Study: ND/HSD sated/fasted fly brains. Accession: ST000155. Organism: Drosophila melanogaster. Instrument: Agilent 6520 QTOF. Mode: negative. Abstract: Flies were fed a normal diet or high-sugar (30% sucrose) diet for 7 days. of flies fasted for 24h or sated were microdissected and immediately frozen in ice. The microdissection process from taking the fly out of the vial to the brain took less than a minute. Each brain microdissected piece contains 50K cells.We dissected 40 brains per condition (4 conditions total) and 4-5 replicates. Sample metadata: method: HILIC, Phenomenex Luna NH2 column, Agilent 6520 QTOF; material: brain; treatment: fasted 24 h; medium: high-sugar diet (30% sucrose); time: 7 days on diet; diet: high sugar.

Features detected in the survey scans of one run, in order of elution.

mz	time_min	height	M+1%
198.951	22.16	7.7e2	-
254.959	22.16	7.0e2	-
479.886	22.19	2.1e3	-
227.946	22.19	2.0e3	-
192.905	22.19	1.9e3	-
78.961	22.19	1.6e3	-
149.968	22.19	1.4e3	-
557.864	22.19	6.8e2	-
419.921	22.19	6.7e2	-
330.899	22.21	8.8e2	-
287.911	22.21	8.0e2	-
1030.013	22.21	7.3e2	-
497.898	22.21	6.9e2	-
691.977	22.22	8.9e2	-
383.898	22.22	7.8e2	-
176.047	22.26	7.8e2	-
354.857	22.29	9.2e2	-
377.994	22.29	8.5e2	-
214.915	22.31	1.8e3	-
554.814	22.32	6.7e2	-
196.907	22.36	1.3e3	-
358.884	22.37	8.3e2	-
155.059	22.37	7.8e2	-
413.871	22.39	9.0e2	-
233.038	22.39	7.8e2	-
657.789	22.39	7.8e2	-
255.231	22.39	6.3e2	-
354.859	22.41	1.0e3	-
343.995	22.42	1.6e3	-
441.872	22.42	9.0e2	-
235.918	22.42	7.0e2	-
458.829	22.44	1.2e3	-
330.905	22.47	1.5e3	-
457.835	22.47	1.4e3	-
314.895	22.47	1.0e3	-
416.872	22.49	1.0e3	-
639.783	22.49	7.2e2	-
176.931	22.51	1.4e3	-
150.940	22.51	1.0e3	-
198.955	22.51	8.6e2	-
176.045	22.52	9.7e2	-
478.838	22.52	6.4e2	-
155.061	22.54	8.7e2	-
399.862	22.54	8.7e2	-
176.981	22.54	8.4e2	-
560.806	22.54	7.0e2	-
413.873	22.56	1.1e3	-
596.802	22.56	7.8e2	-
358.881	22.57	1.3e3	-
98.953	22.57	1.3e3	-
191.018	22.57	1.3e3	-
212.914	22.59	1.2e3	-
364.889	22.59	1.2e3	-
550.771	22.59	7.3e2	-
252.924	22.62	1.5e3	-
318.889	22.62	1.4e3	-
134.970	22.62	7.0e2	-
345.001	22.62	6.4e2	-
186.978	22.64	8.8e2	-
537.810	22.69	1.1e3	-
371.870	22.69	9.2e2	-
413.823	22.71	1.1e3	-
596.815	22.71	8.4e2	-
554.820	22.71	7.1e2	-
440.041	22.72	1.7e3	-
503.998	22.72	9.5e2	-
448.001	22.72	9.4e2	-
442.870	22.72	9.1e2	-
658.789	22.72	7.4e2	-
59.015	22.72	6.5e2	-
390.866	22.74	1.1e3	-
519.020	22.74	9.1e2	-
198.957	22.74	6.8e2	-
463.021	22.74	6.7e2	-
171.138	22.74	6.5e2	-
456.970	22.74	6.5e2	-
212.911	22.76	9.3e2	-
134.973	22.76	8.9e2	-
577.819	22.77	1.5e3	-
372.969	22.77	7.5e2	-
377.991	22.77	7.3e2	-
152.934	22.77	7.3e2	-
253.021	22.77	6.3e2	-
214.912	22.79	1.6e3	-
458.833	22.79	1.3e3	-
330.900	22.79	1.0e3	-
655.794	22.79	8.9e2	-
233.040	22.79	8.5e2	-
501.840	22.79	7.0e2	-
255.233	22.81	8.9e2	-
196.933	22.81	7.2e2	-
192.904	22.82	2.2e3	-
260.919	22.82	1.3e3	-
350.856	22.82	8.4e2	-
518.038	22.82	8.2e2	-
295.889	22.82	6.8e2	-
516.810	22.82	6.3e2	-
374.856	22.84	1.0e3	-
372.863	22.86	1.4e3	-
212.915	22.86	8.2e2	-
208.069	22.86	8.0e2	-
657.787	22.86	7.7e2	-
285.049	22.86	7.3e2	-
191.018	22.86	7.2e2	-
435.085	22.87	6.4e2	-
343.073	22.89	1.7e3	-
186.978	22.92	9.0e2	-
456.965	22.92	7.9e2	-
517.037	22.94	2.1e3	-
150.941	22.94	8.8e2	-
198.954	22.94	7.4e2	-
501.835	22.94	7.1e2	-
196.907	22.96	1.3e3	-
134.971	22.96	1.2e3	-
622.825	22.96	6.8e2	-
339.900	22.97	8.1e2	-
344.078	22.97	8.1e2	-
276.928	22.97	6.9e2	-
416.871	22.99	1.5e3	-
176.979	23.01	8.1e2	-
595.012	23.06	6.5e2	-
330.905	23.07	1.4e3	-
432.833	23.07	8.1e2	-
137.937	23.09	1.3e3	-
672.753	23.09	6.7e2	-
285.044	23.11	8.0e2	-
276.879	23.11	6.9e2	-
345.008	23.14	1.7e3	-
314.898	23.14	9.9e2	-
614.784	23.14	6.4e2	-
138.938	23.16	1.3e3	-
379.908	23.16	6.6e2	-
595.789	23.17	6.5e2	-
338.985	23.21	1.2e3	-
306.079	23.22	1.0e3	-
275.880	23.22	7.6e2	-
338.988	23.24	1.5e3	-
311.903	23.24	1.3e3	-
596.810	23.26	9.2e2	-
208.071	23.26	8.6e2	-
502.838	23.26	8.3e2	-
516.808	23.26	6.6e2	-
639.782	23.27	1.0e3	-
255.233	23.27	1.0e3	-
595.784	23.27	8.2e2	-
613.790	23.27	7.5e2	-
285.047	23.29	7.0e2	-
379.911	23.29	6.4e2	-
736.772	23.29	6.4e2	-
372.860	23.31	1.5e3	-
287.911	23.31	7.6e2	-
301.013	23.31	6.5e2	-
196.908	23.32	1.2e3	-
191.020	23.32	8.8e2	-
630.795	23.32	7.3e2	-
350.856	23.32	6.8e2	-
257.922	23.34	2.0e3	-
176.979	23.34	8.3e2	-
377.995	23.34	6.5e2	-
157.123	23.36	1.7e3	-
358.882	23.36	1.1e3	-
956.974	23.36	1.0e3	-
1002.922	23.36	9.3e2	-
254.959	23.36	8.1e2	-
551.810	23.36	7.9e2	-
196.931	23.36	7.8e2	-
177.039	23.36	6.9e2	-
343.997	23.37	1.7e3	-
114.927	23.37	1.6e3	-
330.904	23.37	1.5e3	-
254.908	23.37	1.4e3	-
374.853	23.37	1.1e3	-
339.896	23.37	1.0e3	-
276.881	23.37	7.8e2	-
400.863	23.37	7.0e2	-
253.019	23.37	6.7e2	-
165.135	23.37	6.4e2	-
176.048	23.39	7.5e2	-
491.800	23.39	6.4e2	-
214.914	23.42	1.9e3	-
501.838	23.42	1.0e3	-
318.888	23.44	1.9e3	-
176.929	23.44	1.3e3	-
311.906	23.44	1.2e3	-
150.939	23.44	1.2e3	-
537.805	23.44	8.3e2	-
462.066	23.45	1.9e3	-
308.508	23.45	1.4e3	-
553.818	23.45	1.1e3	-
672.760	23.45	8.1e2	-
231.032	23.45	6.5e2	-
838.738	23.45	6.5e2	-
380.904	23.47	1.6e3	-
196.904	23.47	1.4e3	-
560.803	23.47	1.0e3	-
313.900	23.47	7.1e2	-
452.823	23.49	6.7e2	-
306.075	23.50	8.4e2	-
431.833	23.50	6.9e2	-
186.975	23.52	1.4e3	-
176.045	23.52	9.7e2	-
492.800	23.52	7.3e2	-
413.873	23.54	1.5e3	-
141.018	23.54	6.6e2	-
272.883	23.55	1.3e3	-
254.906	23.55	1.2e3	-
1002.917	23.55	9.6e2	-
198.955	23.55	8.8e2	-
255.234	23.55	8.3e2	-
655.793	23.57	1.0e3	-
150.938	23.57	1.0e3	-
691.975	23.57	7.8e2	-
430.835	23.59	1.9e3	-
700.794	23.59	9.4e2	-
196.934	23.59	7.2e2	-
516.798	23.59	6.5e2	-
477.838	23.60	1.4e3	-
196.905	23.60	1.1e3	-
637.787	23.60	9.7e2	-
716.756	23.62	6.4e2	-
682.789	23.65	1.1e3	-
276.928	23.65	6.4e2	-
432.830	23.67	1.1e3	-
622.821	23.67	8.1e2	61
287.911	23.67	8.0e2	-
658.783	23.67	7.2e2	-
345.007	23.67	6.5e2	-
415.874	23.69	1.5e3	-
354.855	23.69	1.4e3	26
197.039	23.69	1.4e3	-
551.815	23.70	8.0e2	-
378.993	23.72	1.0e3	-
270.929	23.72	9.0e2	-
176.979	23.72	7.3e2	-
350.856	23.74	6.5e2	-
260.919	23.75	1.4e3	-
198.954	23.75	1.1e3	-
134.972	23.75	1.1e3	-
560.809	23.75	1.0e3	-
314.894	23.77	1.2e3	-
374.858	23.79	1.1e3	-
502.835	23.79	8.5e2	-
630.797	23.79	8.1e2	-
356.847	23.79	6.3e2	-
176.048	23.84	9.2e2	-
596.813	23.85	1.1e3	-
681.792	23.85	7.0e2	-
176.933	23.87	1.7e3	-
272.881	23.87	1.3e3	-
637.784	23.87	9.7e2	-
734.769	23.87	9.2e2	-
276.929	23.87	8.4e2	-
442.016	23.89	7.5e2	-
516.808	23.89	6.4e2	-
255.235	23.90	9.0e2	-
285.101	23.90	6.7e2	-
137.936	23.92	1.1e3	-
390.857	23.92	8.9e2	-
432.829	23.95	8.5e2	-
595.801	23.95	7.2e2	-
630.787	23.95	7.1e2	64
560.806	23.97	1.2e3	-
478.835	23.97	8.0e2	-
812.744	23.97	6.9e2	-
186.976	23.99	1.5e3	-
672.753	23.99	7.4e2	-
554.811	24.00	8.3e2	46
330.846	24.00	8.1e2	-
597.823	24.00	6.7e2	-
208.071	24.00	6.4e2	-
371.868	24.02	1.2e3	-
378.992	24.02	1.1e3	-
614.783	24.02	7.5e2	-
759.768	24.02	7.5e2	-
537.802	24.04	7.5e2	-
431.829	24.04	7.0e2	-
734.765	24.05	9.5e2	-
622.817	24.05	8.2e2	-
691.973	24.05	7.1e2	-
413.824	24.07	1.2e3	-
657.791	24.07	9.7e2	-
198.957	24.07	9.7e2	-
330.905	24.09	1.2e3	-
427.008	24.09	8.5e2	-
313.902	24.09	7.3e2	-
413.872	24.10	1.4e3	-
150.941	24.10	7.7e2	-
581.812	24.10	6.5e2	-
212.915	24.12	1.2e3	-
314.896	24.12	1.1e3	-
699.789	24.12	7.5e2	-
152.933	24.12	7.0e2	-
276.932	24.12	6.4e2	-
637.791	24.14	7.7e2	-
235.917	24.19	8.2e2	-
478.832	24.19	7.0e2	-
983.994	24.19	6.4e2	-
343.996	24.22	8.2e2	-
491.806	24.22	6.4e2	-
439.875	24.24	1.8e3	-
354.858	24.24	1.1e3	-
374.855	24.25	1.1e3	-
637.784	24.25	9.5e2	-
655.792	24.27	9.3e2	-
478.839	24.27	9.2e2	-
502.832	24.30	7.9e2	-
275.881	24.32	6.9e2	-
134.970	24.32	6.8e2	-
838.745	24.34	6.9e2	-
137.937	24.35	1.5e3	-
272.884	24.35	1.1e3	-
379.911	24.35	9.5e2	-
287.911	24.35	9.2e2	-
595.798	24.35	8.1e2	-
332.890	24.35	7.8e2	-
364.889	24.37	1.1e3	-
358.881	24.39	1.4e3	-
176.046	24.39	1.0e3	-
255.233	24.39	8.3e2	-
399.862	24.40	1.2e3	-
330.906	24.40	1.2e3	-
734.772	24.40	1.0e3	-
658.790	24.40	9.9e2	-
306.077	24.40	8.7e2	-
637.786	24.40	8.3e2	-
313.899	24.40	7.2e2	-
516.808	24.40	6.8e2	-
259.921	24.42	1.8e3	-
311.903	24.42	1.5e3	-
254.907	24.42	1.4e3	-
1000.928	24.42	1.2e3	-
595.782	24.42	9.3e2	-
759.775	24.42	8.0e2	-
431.834	24.42	7.5e2	-
502.839	24.42	7.3e2	-
458.830	24.44	1.7e3	-
442.870	24.44	1.2e3	-
432.830	24.44	1.0e3	-
330.847	24.44	9.5e2	-
332.885	24.44	7.7e2	-
630.790	24.44	7.3e2	-
672.763	24.44	6.7e2	-
716.761	24.45	6.9e2	-
176.931	24.47	1.7e3	-
554.815	24.47	1.0e3	-
339.899	24.47	8.4e2	-
254.954	24.47	7.6e2	-
621.824	24.47	6.7e2	-
580.814	24.49	1.6e3	-
198.953	24.49	1.0e3	-
786.757	24.50	6.9e2	-
477.839	24.52	1.4e3	-
672.753	24.52	8.4e2	-
208.071	24.52	6.4e2	-
439.872	24.54	1.8e3	-
516.798	24.54	8.4e2	-
640.781	24.54	7.8e2	-
596.807	24.55	1.4e3	-
212.914	24.55	1.2e3	-
285.048	24.55	8.9e2	-
372.864	24.57	1.7e3	-
390.865	24.57	1.2e3	-
150.938	24.57	9.3e2	-
516.803	24.57	7.5e2	-
330.903	24.59	1.4e3	-
416.875	24.59	1.2e3	-
197.039	24.59	1.1e3	-
502.833	24.59	7.2e2	-
551.809	24.59	7.1e2	-
379.907	24.60	9.7e2	-
312.978	24.60	7.1e2	-
1002.922	24.62	1.0e3	-
350.852	24.62	7.4e2	-
838.741	24.62	6.9e2	-
332.884	24.62	6.8e2	-
452.825	24.62	6.6e2	-
176.934	24.64	1.2e3	-
595.793	24.65	8.8e2	-
254.956	24.65	7.6e2	-
413.870	24.67	1.4e3	-
94.981	24.67	8.7e2	-
176.980	24.67	8.1e2	-
807.988	24.67	6.5e2	-
760.766	24.69	1.1e3	-
657.794	24.69	1.1e3	-
150.941	24.69	8.1e2	-
295.889	24.69	6.7e2	-
313.902	24.72	6.3e2	-
196.906	24.74	1.4e3	-
372.867	24.74	1.2e3	-
691.977	24.74	8.4e2	-
157.122	24.75	1.2e3	-
390.870	24.75	1.0e3	-
364.890	24.77	1.1e3	-
270.929	24.77	9.1e2	-
708.774	24.77	7.2e2	-
374.852	24.79	1.3e3	-
640.782	24.79	8.2e2	-
276.931	24.79	7.2e2	-
330.908	24.80	1.4e3	-
